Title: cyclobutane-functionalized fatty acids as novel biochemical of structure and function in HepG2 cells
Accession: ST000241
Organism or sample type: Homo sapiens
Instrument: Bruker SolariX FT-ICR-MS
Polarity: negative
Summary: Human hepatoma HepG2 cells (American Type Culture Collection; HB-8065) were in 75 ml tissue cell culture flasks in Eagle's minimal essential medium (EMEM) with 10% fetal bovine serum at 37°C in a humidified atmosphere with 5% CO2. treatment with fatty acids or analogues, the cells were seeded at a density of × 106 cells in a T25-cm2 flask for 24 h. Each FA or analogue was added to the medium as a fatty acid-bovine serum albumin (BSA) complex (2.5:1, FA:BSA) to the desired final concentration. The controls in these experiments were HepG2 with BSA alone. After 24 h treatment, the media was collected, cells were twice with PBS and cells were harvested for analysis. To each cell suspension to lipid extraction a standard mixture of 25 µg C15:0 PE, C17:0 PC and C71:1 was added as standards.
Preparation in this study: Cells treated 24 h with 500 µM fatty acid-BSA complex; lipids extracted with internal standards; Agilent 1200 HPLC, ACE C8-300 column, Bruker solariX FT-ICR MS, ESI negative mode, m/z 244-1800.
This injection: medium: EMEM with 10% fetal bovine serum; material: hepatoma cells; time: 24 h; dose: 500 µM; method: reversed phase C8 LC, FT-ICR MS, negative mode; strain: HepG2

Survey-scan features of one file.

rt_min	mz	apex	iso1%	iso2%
27.52	970.749	1.5e5	-	-
27.53	980.710	4.6e5	-	-
27.53	955.688	3.1e5	74	-
27.53	1071.703	2.0e5	-	-
27.53	828.555	1.6e5	-	-
27.55	953.692	9.6e5	-	-
27.55	1005.720	3.3e5	-	-
27.55	865.690	2.4e5	-	-
27.56	750.511	3.7e5	-	-
27.56	917.717	2.4e5	79	-
27.59	982.705	1.9e5	-	-
27.61	1063.759	1.4e5	-	-
27.62	954.695	6.7e5	-	-
27.65	969.746	1.6e5	-	-
27.65	1064.762	1.4e5	-	-
27.67	946.751	6.4e5	-	-
27.67	1037.745	3.4e5	67	53
27.67	1007.714	1.4e5	-	-
27.68	919.733	1.2e6	59	-
27.68	979.706	6.6e5	-	-
27.68	837.436	3.6e5	-	-
27.70	995.760	2.1e5	-	-
27.71	945.747	7.7e5	-	-
27.71	239.521	3.7e5	-	-
27.71	1031.734	2.2e5	-	-
27.71	1006.724	1.9e5	-	-
27.73	694.620	9.2e5	47	-
27.73	836.433	8.2e5	-	-
27.73	893.720	5.6e5	63	25
27.73	943.731	1.5e5	74	-
27.74	971.762	4.3e5	-	-
27.77	981.097	1.5e5	-	-
27.80	771.555	4.7e5	-	-
27.85	989.771	5.5e5	-	-
27.85	938.746	3.0e5	-	-
27.86	1007.735	1.0e6	70	33
27.86	239.856	3.3e5	-	-
27.86	772.558	1.7e5	-	-
27.88	972.765	2.9e5	-	-
27.88	997.775	2.1e5	78	-
27.88	1450.015	1.6e5	-	-
27.89	963.757	1.1e6	69	24
27.89	937.743	4.6e5	-	-
27.89	990.774	3.4e5	-	-
27.89	929.695	1.6e5	-	-
27.91	981.722	2.5e6	65	34
27.91	955.708	1.2e6	67	31
27.91	1657.214	2.2e5	62	-
27.91	327.266	1.6e5	-	-
27.91	1683.224	1.4e5	-	-
27.92	746.543	5.8e5	-	-
27.92	1010.736	3.1e5	-	-
27.92	786.507	2.1e5	63	-
27.92	1681.222	1.5e5	-	-
27.94	719.511	5.3e5	-	-
27.94	248.194	2.3e5	48	-
27.94	718.481	2.1e5	-	-
27.94	719.500	1.9e5	-	-
27.95	770.551	1.0e6	-	-
27.95	1465.036	3.3e5	56	-
27.95	744.511	1.7e5	-	-
27.95	1451.020	1.6e5	-	-
27.95	744.563	1.4e5	-	-
27.97	1655.212	2.0e5	123	-
27.98	718.523	1.5e7	43	10
27.98	239.521	8.8e5	42	-
27.98	1438.014	4.9e5	83	48
27.98	359.277	2.2e5	50	-
28.00	719.551	1.8e5	-	-
28.01	744.537	4.7e6	42	-
28.01	718.490	2.8e5	-	-
28.03	239.522	8.5e5	44	-
28.04	718.547	4.3e5	-	-
28.04	721.532	4.1e5	-	-
28.04	1464.033	3.1e5	-	-
28.06	718.481	1.7e5	-	-
28.06	781.515	1.5e5	-	-
28.07	973.777	1.6e6	67	25
28.07	922.752	9.9e5	-	-
28.07	1621.248	2.6e5	-	-
28.07	1595.228	1.5e5	-	-
28.07	959.763	1.5e5	-	-
28.09	1647.266	2.7e5	65	55
28.10	947.763	3.3e6	68	24
28.10	315.945	1.8e5	78	-
28.10	751.514	1.8e5	-	-
28.10	973.748	1.6e5	-	-
28.12	921.749	1.6e6	-	-
28.12	1622.252	2.8e5	79	-
28.12	999.790	2.2e5	85	-
28.13	923.755	3.3e5	-	-
28.13	718.562	2.0e5	-	-
28.13	1620.239	1.5e5	-	-
28.13	1596.228	1.4e5	-	-
28.18	864.462	8.1e5	41	-
28.21	965.774	1.8e5	77	-
28.24	1035.764	2.1e5	-	-
28.24	796.566	1.7e5	69	-
28.25	1009.751	5.2e5	70	36
28.30	983.738	3.6e5	75	-
28.33	1001.805	1.4e5	-	-
28.51	296.259	2.2e5	32	-
28.52	887.709	6.5e6	62	21
28.55	295.924	4.0e5	-	-
28.55	887.746	1.9e5	65	-
28.57	887.685	5.4e5	57	21
28.63	892.492	1.8e5	-	-
28.64	949.778	4.1e5	56	28
28.66	718.523	6.0e5	-	-
28.66	975.792	4.7e5	76	-
28.69	948.765	1.6e5	-	-
28.72	875.709	2.9e5	65	-
28.72	901.724	2.1e5	69	-
28.73	849.696	1.7e5	-	-
28.75	804.557	1.7e5	-	-
28.75	927.738	1.5e5	-	-
28.79	1003.822	2.0e5	-	-
28.81	778.530	1.6e5	-	-
28.91	920.522	2.7e5	-	-
29.00	929.753	3.5e5	52	-
29.03	903.739	6.9e5	53	22
29.05	877.725	3.4e5	69	33
29.17	827.082	1.4e5	-	-
29.20	1031.850	1.5e5	-	-
29.23	828.554	1.4e5	-	-
29.29	948.551	2.1e5	50	-
29.32	905.755	1.9e5	62	-
29.33	931.769	2.1e5	82	-
29.42	1227.982	1.9e5	-	-
29.47	1254.999	1.5e5	-	-
29.48	1228.986	1.5e5	-	-
29.50	1289.968	1.5e5	-	-
29.53	1253.996	1.4e5	-	-
29.59	976.580	2.2e5	48	-
29.62	1228.987	1.5e5	113	-
29.63	1256.010	2.2e5	85	-
29.66	1231.002	1.5e5	62	-
29.76	1211.953	2.2e5	73	-
29.82	751.514	1.5e5	-	-
29.90	748.551	2.0e5	-	-
29.90	778.530	1.5e5	-	-
30.18	671.067	1.4e5	-	-
30.20	804.556	2.1e5	-	-
30.48	671.067	1.4e5	-	-
30.60	747.548	4.2e5	-	-
31.08	805.559	1.6e5	71	-
31.08	772.567	1.4e5	-	-
31.31	671.068	1.6e5	-	-
31.34	751.514	1.9e5	-	-
32.16	830.569	1.5e5	-	-
33.10	804.557	1.5e5	-	-
33.50	671.067	1.6e5	-	-
33.70	830.569	1.5e5	-	-
34.01	751.514	2.0e5	-	-
34.22	778.531	2.4e5	-	-
34.25	751.514	1.6e5	-	-
34.47	804.557	1.9e5	-	-
34.70	827.082	1.6e5	-	-
35.31	777.529	6.0e5	-	-
35.40	793.514	2.2e5	-	-
35.81	750.511	3.9e5	-	-
35.81	671.067	1.5e5	-	-
37.18	844.508	1.5e5	-	-
37.74	844.509	1.5e5	-	-
38.08	748.551	1.5e5	-	-
38.99	804.557	2.1e5	-	-
39.10	793.515	1.8e5	-	-
39.13	751.514	1.6e5	-	-
39.16	844.509	1.8e5	-	-
39.16	671.067	1.7e5	-	-
39.35	748.551	1.5e5	-	-
39.58	827.083	1.9e5	-	-
40.44	804.558	1.5e5	-	-
40.76	793.514	1.5e5	-	-
41.42	748.551	1.4e5	-	-
41.75	1449.912	1.5e5	-	-
41.79	1423.897	2.6e5	84	-
41.84	778.531	1.4e5	-	-
42.17	671.067	1.5e5	-	-
42.33	1397.883	3.1e5	-	-
42.33	751.514	1.7e5	-	-
42.54	1398.887	2.3e5	-	-
42.85	1372.875	1.5e5	-	-
42.85	854.567	1.4e5	-	-
42.99	778.531	1.6e5	-	-
43.26	1371.872	1.8e5	-	-
43.39	1372.876	1.6e5	-	-
43.53	981.098	1.5e5	-	-
44.29	751.514	1.5e5	-	-
44.60	1451.926	1.6e5	141	-
45.43	1451.927	2.2e5	-	-
45.50	1425.912	3.6e5	-	-
45.66	1427.918	1.8e5	-	-
45.93	1401.907	1.4e5	-	-
45.98	1400.903	3.3e5	-	-
45.99	1426.914	3.2e5	-	-
46.04	1401.906	1.7e5	-	-
46.13	827.082	1.8e5	-	-
46.25	1399.899	2.9e5	-	-
46.55	844.509	2.0e5	-	-
